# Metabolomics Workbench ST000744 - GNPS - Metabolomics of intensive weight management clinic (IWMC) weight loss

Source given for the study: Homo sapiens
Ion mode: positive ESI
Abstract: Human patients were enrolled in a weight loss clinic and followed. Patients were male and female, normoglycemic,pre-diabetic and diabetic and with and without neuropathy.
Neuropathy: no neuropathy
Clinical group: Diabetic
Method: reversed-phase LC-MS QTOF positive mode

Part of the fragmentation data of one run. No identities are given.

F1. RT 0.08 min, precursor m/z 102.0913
60.045:100.0
60.082:14.9
102.089:83.0

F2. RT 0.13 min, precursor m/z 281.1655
121.026:5.1
122.033:5.0
123.033:4.3
149.023:62.0
150.026:75.0
151.028:100.0
205.084:2.4
206.088:9.2
207.091:19.5
281.165:23.3

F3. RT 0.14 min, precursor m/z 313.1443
65.039:2.7
91.054:71.0
149.022:100.0
205.087:31.8
296.203:4.2
313.147:57.6

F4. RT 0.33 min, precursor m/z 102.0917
60.045:100.0
60.082:17.5
102.089:84.6

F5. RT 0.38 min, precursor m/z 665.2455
315.091:33.3
315.123:80.2
333.098:35.4
443.129:63.9
461.140:25.3
511.180:15.8
529.190:67.5
587.194:48.5
629.202:36.3
647.210:100.0

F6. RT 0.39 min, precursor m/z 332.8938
136.940:100.0
234.917:65.8
332.894:28.9

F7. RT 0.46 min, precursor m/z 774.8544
316.923:33.6
496.901:33.5
512.866:17.9
578.904:22.5
594.852:18.2
594.884:35.4
676.800:29.3
699.154:18.7
701.142:30.4
774.861:100.0

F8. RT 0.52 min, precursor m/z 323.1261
96.938:44.1
104.989:45.9
114.893:48.0
241.126:69.6
241.176:100.0
262.983:99.9
263.145:72.7
278.986:37.4
291.146:38.2
305.209:48.9

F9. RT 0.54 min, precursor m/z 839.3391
425.136:51.6
453.166:100.0
839.340:14.6

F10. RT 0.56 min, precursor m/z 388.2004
105.070:100.0
106.074:58.5
119.048:4.7
121.065:17.7
122.068:10.6
129.054:5.6
147.065:5.1
267.122:4.6
268.129:7.4
282.107:4.8

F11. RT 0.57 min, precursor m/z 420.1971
119.049:78.8
129.053:5.5
137.059:6.2
147.064:8.1
265.106:45.6
267.120:5.2
283.117:100.0
383.958:3.5
385.161:10.2
403.176:92.9

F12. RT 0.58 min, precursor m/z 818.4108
119.085:9.0
135.080:2.3
267.123:2.1
281.138:5.4
387.180:26.8
404.207:18.2
415.212:100.0
432.238:55.8
818.410:33.4

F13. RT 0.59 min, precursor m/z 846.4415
119.086:12.6
135.080:4.6
281.139:10.8
295.117:3.3
397.201:3.5
415.211:100.0
432.237:54.2
846.440:21.7

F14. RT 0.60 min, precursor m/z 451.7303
73.067:71.5
287.990:30.9
381.279:35.6
391.996:36.1
398.308:100.0
416.328:74.4
417.305:55.8
433.332:28.4
435.164:88.9
435.327:28.5

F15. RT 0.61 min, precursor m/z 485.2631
71.062:30.8
283.169:1.6
284.181:2.4
404.332:1.2
414.315:1.2
425.126:1.8
432.312:3.3
450.336:3.0
468.346:2.6
485.265:100.0

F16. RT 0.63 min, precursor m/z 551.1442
453.167:100.0
551.142:11.3

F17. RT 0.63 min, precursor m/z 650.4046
119.087:6.4
219.174:55.2
236.215:1.6
300.161:2.1
415.214:17.1
437.215:1.4
438.187:1.7
453.164:2.8
454.166:8.0
650.403:100.0

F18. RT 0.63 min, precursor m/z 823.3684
409.162:22.2
437.193:100.0
453.169:5.3
823.364:45.1

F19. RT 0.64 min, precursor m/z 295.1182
97.030:7.9
105.071:9.0
133.065:100.0
149.021:13.5
151.077:12.1
162.098:8.3
222.122:8.8
277.108:8.9
277.216:50.1
295.118:59.3

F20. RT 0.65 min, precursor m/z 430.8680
119.086:5.7
133.065:100.0
135.079:4.3
151.078:4.2
279.122:21.0
297.134:77.1
395.292:6.9
413.305:5.3
414.204:14.8
415.210:11.0

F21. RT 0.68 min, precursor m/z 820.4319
387.188:20.1
388.192:25.3
405.956:35.1
415.209:44.8
416.213:58.3
417.218:51.9
432.237:24.9
433.241:43.0
434.243:30.2
820.425:100.0

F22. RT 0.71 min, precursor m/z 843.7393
413.200:9.3
415.213:29.2
416.213:15.9
427.131:9.5
429.233:26.2
432.249:13.7
433.237:10.4
453.168:100.0
456.168:30.1
826.611:10.5

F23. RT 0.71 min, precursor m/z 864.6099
415.212:69.8
416.203:16.0
417.217:25.4
432.239:30.7
433.236:18.8
449.223:16.3
451.203:17.9
453.171:61.7
454.163:27.4
864.618:100.0

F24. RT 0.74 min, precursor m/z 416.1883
91.055:2.9
107.086:4.0
119.085:100.0
120.089:68.9
133.065:3.7
135.080:18.2
136.084:10.9
281.138:4.6
282.142:7.1
398.205:3.8

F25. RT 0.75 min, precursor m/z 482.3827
383.328:7.0
387.325:11.4
401.344:30.1
411.325:36.3
419.349:10.1
422.220:14.4
429.334:77.2
447.348:100.0
465.355:82.2
482.379:64.6

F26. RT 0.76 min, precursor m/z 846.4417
119.085:9.7
135.080:3.1
281.138:8.2
295.117:2.2
397.200:2.4
415.210:100.0
432.237:31.7
846.441:15.8

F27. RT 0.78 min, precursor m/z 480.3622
313.218:5.7
385.313:6.8
399.326:17.7
407.094:6.4
409.310:24.8
427.320:50.4
445.334:100.0
463.165:13.1
463.342:74.1
480.365:54.5

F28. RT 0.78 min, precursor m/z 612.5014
73.066:8.2
145.122:13.7
217.182:2.8
289.235:3.1
539.091:2.9
552.142:23.2
565.149:3.4
595.163:28.6
595.478:100.0
612.503:47.5

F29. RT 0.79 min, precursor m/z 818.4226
119.086:4.9
281.138:3.4
331.130:9.9
387.192:100.0
404.217:28.0
415.211:58.1
432.238:18.8
801.406:5.3
818.422:43.4

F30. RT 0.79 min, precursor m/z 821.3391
407.141:13.5
407.180:8.9
435.166:3.6
437.194:15.1
453.167:100.0

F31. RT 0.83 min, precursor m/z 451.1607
175.015:3.5
321.026:1.9
331.131:13.4
339.039:1.8
377.095:6.3
387.194:6.3
395.104:15.5
433.154:7.0
434.168:2.3
451.164:100.0

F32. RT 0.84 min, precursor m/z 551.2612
59.063:5.0
137.070:1.5
415.206:1.1
453.167:33.5
491.125:14.7
493.206:1.3
516.376:2.2
533.396:1.4
534.393:1.9
551.265:100.0

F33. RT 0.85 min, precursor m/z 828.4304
119.084:13.0
247.129:2.2
263.127:18.1
397.199:90.2
414.225:100.0
415.210:29.8
432.239:16.6
437.189:4.3
438.195:3.8
828.430:49.5

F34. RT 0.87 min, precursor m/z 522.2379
105.071:2.5
119.049:2.7
260.990:5.1
265.111:2.3
337.022:9.2
385.163:4.1
393.085:40.5
449.149:100.0
505.220:19.3
522.240:31.3

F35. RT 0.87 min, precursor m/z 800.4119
119.085:7.6
281.138:4.9
313.120:8.1
369.182:37.8
386.212:26.4
397.208:4.7
415.211:100.0
432.237:32.3
449.147:6.8
800.418:22.4

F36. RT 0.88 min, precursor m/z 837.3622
421.213:3.9
422.221:5.3
423.158:63.8
423.209:3.0
437.191:6.0
438.198:4.3
439.202:2.9
453.167:100.0
495.214:4.5
837.371:35.5

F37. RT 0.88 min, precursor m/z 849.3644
415.210:3.5
416.215:8.4
417.221:6.3
418.223:3.3
433.242:2.4
434.243:3.4
435.158:100.0
437.194:21.9
453.167:18.5
849.371:32.3

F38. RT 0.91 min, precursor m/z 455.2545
59.063:37.9
119.085:6.6
120.088:3.6
402.313:1.4
438.233:12.9
438.331:1.6
453.708:1.7
455.252:100.0

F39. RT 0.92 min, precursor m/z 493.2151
97.077:4.9
331.131:16.1
377.092:6.7
387.195:7.9
395.101:20.6
433.152:9.5
451.165:45.1
457.367:4.0
475.385:4.8
493.216:100.0

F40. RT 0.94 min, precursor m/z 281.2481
105.070:9.7
133.064:79.5
135.080:16.6
149.023:57.9
150.027:80.7
151.028:100.0
206.090:7.3
207.090:22.6
263.235:11.2
281.250:30.4

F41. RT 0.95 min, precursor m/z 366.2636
88.076:2.5
88.113:100.0
279.092:3.2
366.267:29.1

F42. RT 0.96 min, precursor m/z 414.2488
107.086:3.9
119.086:78.3
129.055:4.0
133.066:6.6
135.080:15.6
159.117:3.5
217.124:3.8
247.133:5.2
263.128:49.2
397.201:100.0

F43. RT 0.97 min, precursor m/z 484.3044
88.113:31.9
327.198:3.6
371.332:3.7
389.343:9.6
403.356:40.3
413.342:35.5
431.351:79.8
449.363:52.9
467.373:75.3
484.304:100.0

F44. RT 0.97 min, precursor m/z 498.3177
102.129:26.3
283.183:6.8
425.111:5.8
438.184:9.4
445.375:6.0
463.342:14.0
463.363:7.1
481.166:20.7
481.355:27.3
498.319:100.0

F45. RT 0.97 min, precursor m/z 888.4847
119.085:15.6
261.112:25.2
263.129:27.5
397.199:13.1
415.211:38.8
432.238:15.2
439.244:72.9
457.251:11.7
474.282:94.6
888.480:100.0

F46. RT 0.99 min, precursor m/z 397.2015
59.064:1.5
119.085:58.7
129.055:1.6
133.063:2.9
135.079:3.7
207.103:2.0
261.110:1.9
263.125:38.5
337.204:5.0
397.198:100.0

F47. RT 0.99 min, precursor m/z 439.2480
111.044:4.5
119.085:100.0
133.064:13.0
261.112:52.5
277.108:4.4
305.174:7.3
319.156:5.3
403.316:9.8
421.327:11.5
439.244:90.9

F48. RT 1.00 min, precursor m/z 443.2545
59.062:26.8
119.089:2.8
147.116:3.3
301.138:1.5
361.346:2.0
389.338:14.4
407.349:7.4
425.364:8.9
426.331:1.4
443.254:100.0

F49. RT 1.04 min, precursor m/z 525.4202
111.091:11.3
332.123:9.7
395.106:10.2
396.105:22.6
451.147:9.8
452.167:100.0
490.356:14.6
507.348:11.1
508.227:13.6
525.419:35.6

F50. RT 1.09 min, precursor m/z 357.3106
59.063:94.3
129.071:21.7
190.130:16.8
227.047:32.7
228.049:24.2
283.109:31.7
284.101:20.6
284.117:38.8
340.172:94.5
357.309:100.0

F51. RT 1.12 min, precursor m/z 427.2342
59.064:16.2
88.113:4.0
119.082:6.7
133.063:2.8
326.078:1.7
395.174:3.7
409.301:5.1
409.323:1.9
409.358:1.4
427.239:100.0

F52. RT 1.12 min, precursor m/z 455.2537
59.063:34.8
119.084:1.2
391.363:1.6
401.338:4.1
419.350:4.5
437.334:1.7
437.347:0.9
438.241:1.6
438.353:1.8
455.254:100.0

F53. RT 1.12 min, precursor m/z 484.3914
88.113:9.7
327.203:8.1
389.340:8.2
403.357:25.3
413.343:28.4
421.370:13.6
431.349:59.9
449.361:48.1
467.366:100.0
484.386:85.8

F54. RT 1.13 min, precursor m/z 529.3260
59.063:3.4
133.085:2.2
350.308:3.1
456.268:1.5
458.375:2.4
473.140:2.8
476.380:1.8
494.395:15.2
512.398:18.5
529.327:100.0

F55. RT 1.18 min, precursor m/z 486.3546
88.114:41.5
391.350:30.1
397.351:15.0
405.372:45.7
415.355:69.5
433.366:100.0
451.380:55.7
451.399:15.1
469.385:72.4
486.349:76.4

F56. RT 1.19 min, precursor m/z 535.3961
339.254:13.2
343.270:2.4
402.275:2.5
464.350:3.8
482.368:3.9
500.379:20.4
517.380:2.3
517.400:4.4
518.402:6.6
535.394:100.0

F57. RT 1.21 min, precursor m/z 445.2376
59.063:18.5
273.149:5.3
409.315:1.9
427.317:7.6
428.198:3.4
428.226:4.8
428.307:5.6
428.335:7.0
428.377:1.9
445.242:100.0

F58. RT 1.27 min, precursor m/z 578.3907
184.073:13.1
502.328:5.1
520.339:100.0
578.392:18.5

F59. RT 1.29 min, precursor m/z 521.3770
86.097:4.0
104.108:18.0
105.110:5.1
125.000:5.6
184.073:100.0
185.076:31.1
338.278:4.1
444.258:2.9
503.331:50.5
519.686:4.5

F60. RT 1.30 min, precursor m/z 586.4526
89.061:1.8
133.084:5.0
177.112:2.6
221.143:2.0
299.139:2.7
371.234:2.5
415.257:16.8
569.418:6.7
569.444:1.7
586.449:100.0

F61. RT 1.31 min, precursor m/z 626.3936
184.074:6.5
423.347:4.0
461.202:4.9
463.206:4.2
550.319:4.2
566.321:3.7
568.338:100.0
573.440:4.9
591.456:5.2
609.473:8.9

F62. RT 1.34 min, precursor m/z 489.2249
59.063:19.8
105.071:1.7
119.086:3.6
120.090:1.7
415.216:1.5
416.215:7.1
418.375:2.1
431.170:1.7
472.277:12.6
489.225:100.0

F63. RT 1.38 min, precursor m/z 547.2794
59.063:9.9
119.084:4.6
124.999:2.6
184.073:84.7
185.076:19.1
292.236:2.5
404.237:3.6
529.341:13.1
530.378:18.8
547.279:100.0

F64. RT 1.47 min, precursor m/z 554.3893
184.073:19.7
478.328:4.3
496.340:100.0
519.403:3.1
554.389:20.3

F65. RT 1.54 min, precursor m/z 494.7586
183.040:27.5
184.069:27.2
229.005:71.6
435.167:100.0
441.327:19.4
458.393:31.6
459.389:41.5
476.386:60.4
477.219:97.0
478.212:20.2

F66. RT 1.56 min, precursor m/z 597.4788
59.063:7.4
104.107:1.3
184.073:2.6
496.341:22.2
496.377:1.6
497.344:1.3
535.285:3.0
562.314:1.7
580.471:1.1
597.473:100.0

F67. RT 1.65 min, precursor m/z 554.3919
104.107:2.5
184.073:11.5
478.327:7.7
496.339:100.0
554.393:15.0

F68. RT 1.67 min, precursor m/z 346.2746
98.985:17.1
174.992:9.2
176.990:5.6
214.050:9.5
252.996:8.2
284.022:13.3
302.026:18.3
329.007:35.9
329.260:9.5
346.275:100.0

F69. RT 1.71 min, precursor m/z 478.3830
165.031:10.4
183.043:19.8
229.002:43.8
230.006:14.9
380.113:11.3
435.168:14.8
436.172:100.0
461.189:23.8
461.365:8.0
478.389:7.8

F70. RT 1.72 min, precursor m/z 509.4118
183.041:15.7
229.002:53.2
230.004:12.4
379.107:5.8
435.162:30.1
436.174:100.0
491.372:5.7
492.234:91.1
492.370:9.6
509.417:42.9

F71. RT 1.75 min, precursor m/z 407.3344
133.085:35.4
149.024:48.7
155.009:25.9
239.147:58.1
301.137:19.0
347.189:100.0
389.292:13.0
389.308:21.6
389.344:54.1
390.117:13.0

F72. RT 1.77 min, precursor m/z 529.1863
59.063:4.8
161.022:2.0
469.282:7.1
470.295:11.1
473.124:71.5
473.206:2.2
488.220:2.2
529.185:100.0

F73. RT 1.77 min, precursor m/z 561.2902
71.063:4.0
104.107:15.9
105.111:5.5
281.172:13.6
283.189:8.4
337.235:4.3
501.236:19.4
502.242:100.0
543.394:5.8
543.414:5.6

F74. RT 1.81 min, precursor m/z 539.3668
259.008:6.6
391.357:6.4
468.389:7.1
481.351:13.8
486.396:7.9
503.404:11.9
504.415:26.6
521.421:38.3
522.421:30.1
539.368:100.0

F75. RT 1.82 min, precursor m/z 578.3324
88.113:17.8
147.117:2.5
279.230:2.8
435.168:4.9
457.218:3.2
491.240:2.3
520.333:4.4
542.467:2.4
560.473:7.8
578.335:100.0

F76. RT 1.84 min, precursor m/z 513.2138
250.984:3.8
457.151:100.0
478.394:2.2
496.408:2.4
513.213:46.0

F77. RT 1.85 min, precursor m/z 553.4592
59.063:16.8
88.113:6.6
419.186:9.1
497.103:4.1
500.360:6.4
518.375:5.0
518.423:4.3
536.310:5.5
536.401:11.4
553.451:100.0

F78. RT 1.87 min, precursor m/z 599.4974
59.063:6.4
319.194:100.0
337.207:2.0
512.363:2.5
526.295:3.8
599.488:76.5

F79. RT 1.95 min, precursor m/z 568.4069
184.073:11.1
492.344:5.9
510.355:100.0
568.406:16.1

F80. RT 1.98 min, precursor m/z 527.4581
89.060:17.2
133.085:33.5
134.089:9.3
177.111:15.5
178.115:6.6
327.201:94.3
328.204:100.0
454.126:5.3
510.189:17.8
510.405:44.2

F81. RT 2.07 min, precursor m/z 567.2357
59.062:13.8
251.198:1.4
319.193:2.9
377.335:4.6
405.385:4.6
532.453:4.6
549.432:1.6
549.455:2.6
550.468:1.7
567.237:100.0

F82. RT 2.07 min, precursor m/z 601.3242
71.062:14.4
416.260:0.6
531.279:1.1
533.270:0.6
583.364:1.0
599.438:1.2
601.327:100.0

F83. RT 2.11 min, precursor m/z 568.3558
184.074:36.9
417.152:3.7
509.201:2.8
510.356:9.1
533.222:8.0
533.432:3.8
533.451:3.1
551.239:4.6
551.468:3.4
568.360:100.0

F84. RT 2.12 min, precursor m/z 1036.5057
119.086:3.3
307.119:2.2
397.201:6.0
411.182:3.2
531.274:100.0
548.300:48.0
1036.510:46.5

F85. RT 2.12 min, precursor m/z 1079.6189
119.086:5.8
263.128:2.8
307.117:3.4
397.200:8.5
398.203:5.9
411.181:4.4
531.274:100.0
532.277:100.0
548.301:44.9
549.304:46.2

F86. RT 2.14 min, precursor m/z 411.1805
133.065:59.1
243.102:6.6
296.186:9.0
304.695:8.7
310.173:30.2
347.323:6.3
351.143:6.2
351.214:6.8
393.336:8.9
411.182:100.0

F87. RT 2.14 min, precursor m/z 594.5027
463.366:6.4
523.459:7.1
534.347:8.4
541.467:12.0
541.488:7.1
558.435:6.4
558.463:7.5
559.469:100.0
576.474:32.7
577.480:53.6

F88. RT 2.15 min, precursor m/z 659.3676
87.055:15.1
128.117:7.2
129.102:100.0
129.138:4.7
460.281:5.0
553.265:6.6
599.291:6.9
599.307:11.9
601.385:4.7
623.482:7.0

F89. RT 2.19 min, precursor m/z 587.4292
281.246:3.6
282.252:4.8
317.267:3.9
318.271:2.6
527.259:2.9
534.467:4.8
552.473:10.8
569.404:3.6
570.480:11.2
587.423:100.0

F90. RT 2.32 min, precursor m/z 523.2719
59.062:10.8
184.075:4.7
235.142:2.0
451.394:1.9
463.183:1.5
469.404:5.7
487.413:6.3
505.423:28.8
506.363:1.7
523.270:100.0

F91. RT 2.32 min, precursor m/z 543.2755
59.064:13.7
104.109:10.9
321.240:8.4
329.212:10.0
330.207:10.5
490.432:11.7
506.356:14.9
508.419:7.4
526.456:11.6
543.275:100.0

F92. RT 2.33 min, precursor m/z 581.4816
59.063:8.1
301.139:8.2
302.144:11.4
303.145:8.3
370.358:5.2
524.367:5.0
540.236:2.0
563.419:3.3
563.478:2.0
581.476:100.0

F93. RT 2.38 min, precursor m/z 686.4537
149.023:24.0
167.034:6.8
205.084:6.9
279.160:31.3
391.283:100.0
408.308:3.8
625.447:5.8
626.449:67.8
669.329:5.3
686.447:17.4

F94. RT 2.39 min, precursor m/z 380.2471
102.129:49.1
149.024:5.1
185.013:5.5
195.124:3.5
251.046:6.2
321.211:100.0
322.213:8.1
339.184:22.4
363.165:3.7
380.249:35.6

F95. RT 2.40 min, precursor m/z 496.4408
89.061:11.7
133.086:20.2
177.111:11.4
184.073:2.4
195.122:2.6
239.149:3.6
283.175:100.0
479.393:33.5

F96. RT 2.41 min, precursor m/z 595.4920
279.232:5.1
391.358:11.8
405.373:8.0
435.346:13.6
541.460:4.1
559.469:39.7
560.474:15.3
577.479:84.0
578.484:8.6
595.485:100.0

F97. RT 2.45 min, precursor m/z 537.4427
59.063:8.1
277.217:3.2
287.162:2.1
295.220:2.3
347.294:3.0
479.216:3.7
502.401:4.2
519.410:3.5
520.400:5.1
537.447:100.0

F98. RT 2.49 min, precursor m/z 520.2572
147.020:5.6
239.163:8.3
240.165:5.6
321.032:26.0
377.091:88.0
433.154:42.7
467.394:5.7
503.229:100.0
503.415:23.4
520.262:39.1

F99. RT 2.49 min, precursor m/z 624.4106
59.063:9.9
184.074:2.5
279.234:1.8
561.475:1.9
571.457:3.1
589.500:2.5
606.441:1.9
607.448:6.8
607.477:11.1
624.408:100.0

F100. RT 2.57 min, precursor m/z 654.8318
337.023:4.9
393.086:4.5
469.117:3.0
525.179:15.5
526.182:4.8
581.242:51.3
582.245:20.6
637.303:100.0
638.308:66.4
654.833:2.0
